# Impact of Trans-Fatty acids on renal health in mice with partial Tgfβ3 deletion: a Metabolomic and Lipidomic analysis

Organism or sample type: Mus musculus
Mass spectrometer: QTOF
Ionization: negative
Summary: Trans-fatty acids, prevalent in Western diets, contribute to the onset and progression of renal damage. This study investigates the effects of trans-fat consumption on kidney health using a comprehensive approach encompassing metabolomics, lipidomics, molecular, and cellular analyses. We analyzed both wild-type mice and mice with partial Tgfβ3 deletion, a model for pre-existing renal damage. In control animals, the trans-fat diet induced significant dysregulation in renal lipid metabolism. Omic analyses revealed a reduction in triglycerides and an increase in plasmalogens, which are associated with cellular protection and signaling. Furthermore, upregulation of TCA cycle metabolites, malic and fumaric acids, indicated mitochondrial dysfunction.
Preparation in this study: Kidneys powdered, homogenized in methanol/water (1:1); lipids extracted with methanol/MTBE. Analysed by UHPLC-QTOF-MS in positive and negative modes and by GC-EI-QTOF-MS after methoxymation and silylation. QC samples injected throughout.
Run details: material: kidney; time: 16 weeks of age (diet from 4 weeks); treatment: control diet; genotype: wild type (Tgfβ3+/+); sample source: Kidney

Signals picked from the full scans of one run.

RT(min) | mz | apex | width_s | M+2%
26.44 | 474.192 | 1.2e3 | 76 | -
26.44 | 337.868 | 1.1e3 | 31 | -
26.44 | 530.866 | 1.0e3 | 17 | -
26.46 | 137.899 | 2.5e3 | 495 | -
26.46 | 166.923 | 1.3e3 | 128 | -
26.46 | 542.823 | 1.3e3 | 104 | -
26.46 | 337.205 | 1.2e3 | 174 | -
26.48 | 246.936 | 1.1e3 | 57 | -
26.48 | 432.181 | 1.1e3 | 14 | -
26.49 | 384.935 | 1.1e3 | 23 | -
26.51 | 254.987 | 1.6e3 | 135 | -
26.51 | 56.944 | 1.4e3 | 107 | -
26.51 | 225.897 | 1.3e3 | 241 | -
26.51 | 354.980 | 1.2e3 | 20 | -
26.53 | 924.937 | 1.2e3 | 254 | -
26.53 | 367.901 | 1.2e3 | 71 | -
26.53 | 616.780 | 1.1e3 | 16 | -
26.54 | 225.915 | 1.1e3 | 16 | -
26.56 | 250.941 | 1.1e3 | 62 | -
26.56 | 460.000 | 1.1e3 | 17 | -
26.56 | 498.786 | 1.1e3 | 135 | -
26.58 | 342.851 | 1.4e3 | 11 | -
26.58 | 952.105 | 1.1e3 | 17 | -
26.59 | 236.948 | 1.4e3 | 75 | -
26.61 | 556.813 | 1.3e3 | 96 | -
26.61 | 293.877 | 1.3e3 | 242 | -
26.61 | 378.080 | 1.2e3 | 97 | -
26.63 | 181.926 | 1.3e3 | 15 | -
26.63 | 378.980 | 1.2e3 | 33 | -
26.63 | 337.870 | 1.0e3 | 20 | -
26.64 | 355.029 | 1.3e3 | 22 | -
26.64 | 270.976 | 1.2e3 | 67 | -
26.64 | 148.946 | 1.2e3 | 12 | -
26.64 | 256.933 | 1.1e3 | 21 | -
26.66 | 160.842 | 3.9e3 | 470 | -
26.68 | 804.069 | 1.1e3 | 13 | -
26.69 | 303.883 | 1.7e3 | 309 | -
26.69 | 276.899 | 1.4e3 | 33 | -
26.69 | 374.955 | 1.3e3 | 13 | -
26.69 | 815.099 | 1.1e3 | 33 | -
